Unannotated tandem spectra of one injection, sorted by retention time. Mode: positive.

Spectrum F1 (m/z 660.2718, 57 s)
97.0289=15
115.0377=10
132.1025=3
133.0500=5
164.1064=3
200.1277=11
210.1099=6
211.0616=4
218.1406=11
228.1234=15
229.0670=4
246.1341=100
247.1376=12
264.1459=8
339.1574=4
378.1763=11
396.1832=3
642.2706=5

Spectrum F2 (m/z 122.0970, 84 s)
77.0392=34
79.0545=67
80.0557=6
93.0693=4
95.0517=11
102.0467=5
103.0544=40
104.0553=6
105.0447=10
105.0696=100
106.0731=12
108.9418=2

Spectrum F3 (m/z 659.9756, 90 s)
97.0279=21
112.0495=11
129.1037=11
132.0570=12
143.1162=12
157.0482=15
170.0988=13
189.0885=27
190.1003=12
244.0801=12
246.1319=100
378.1746=13
391.8959=11
396.1463=17
437.0248=19
466.3722=14
509.4735=13
527.3988=15

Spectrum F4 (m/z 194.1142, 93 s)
90.9036=9
95.0611=11
107.0493=100
112.1146=8
115.0525=7
118.9196=5
127.0877=8
134.8947=6
135.0444=96
136.0462=7
136.9317=21
140.0049=9
141.9688=6
149.0676=8
178.0220=6
186.9325=9

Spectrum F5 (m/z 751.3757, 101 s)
244.1630=8
256.0090=9
301.1202=11
380.1590=14
394.0470=8
415.9773=9
454.8373=9
469.2716=13
473.2603=8
480.5419=9
513.4647=10
516.0706=11
537.1818=9
575.0715=9
606.7259=9
645.3388=8
673.6596=10
751.3706=100

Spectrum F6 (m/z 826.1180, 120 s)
188.0704=37
205.0962=10
540.0001=4
622.0280=100
623.0300=13
624.0288=3

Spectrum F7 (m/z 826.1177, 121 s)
146.0649=2
188.0713=41
189.0751=7
205.0982=12
206.1029=3
540.0037=3
622.0287=100
623.0353=14

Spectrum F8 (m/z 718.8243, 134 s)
86.0595=16
171.0748=16
244.1291=73
268.1299=14
414.1973=47
415.2005=12
511.2465=48
512.2502=24
512.7236=17
533.2381=32
645.7915=20
654.7930=85
655.2978=75
655.8142=18
656.3068=21
681.3208=65
682.3194=40
718.8243=100

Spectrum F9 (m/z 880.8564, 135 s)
171.0786=17
189.0885=25
286.1353=43
426.1571=21
444.1760=41
445.1746=16
598.2455=17
659.2650=28
659.7729=45
753.0126=17
775.3391=32
787.8253=69
788.3251=63
788.8307=28
847.3761=18
871.8514=18
877.3992=36
880.8589=100

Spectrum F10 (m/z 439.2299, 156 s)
86.0978=30
102.0562=38
120.0804=13
130.0487=30
148.0602=83
173.1284=100
187.1069=26
187.1449=49
201.1256=32
215.1380=45
217.0825=18
229.1533=27
284.1585=18
302.1717=13
326.2082=19
330.1748=14
331.6726=14
369.2434=16

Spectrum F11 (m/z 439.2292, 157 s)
86.0972=50
120.0791=15
126.0512=14
127.0846=16
130.0528=18
136.0773=16
143.1163=14
148.0599=29
173.1272=23
183.1502=21
187.1431=60
199.0713=16
211.1405=32
215.1378=18
229.1545=49
237.1289=13
284.1635=26
326.2077=100

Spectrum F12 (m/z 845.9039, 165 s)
183.1481=60
211.1422=50
230.1145=16
247.1439=17
271.1434=15
284.1397=20
285.1396=15
337.1877=20
415.2325=34
416.2445=20
422.2021=100
508.2898=17
535.2864=32
582.7981=41
743.8645=25
744.3542=19
797.8917=15
845.9073=65

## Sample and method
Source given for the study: multiple bacteria species
MS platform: maXis
Strain: Peptoniphilus sp. BV3AC2
Medium: fecal culture medium with bile salts
Extract: methanol
Method: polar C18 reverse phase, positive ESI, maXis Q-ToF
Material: bacterial culture
Time: 72 h anaerobic incubation
Title: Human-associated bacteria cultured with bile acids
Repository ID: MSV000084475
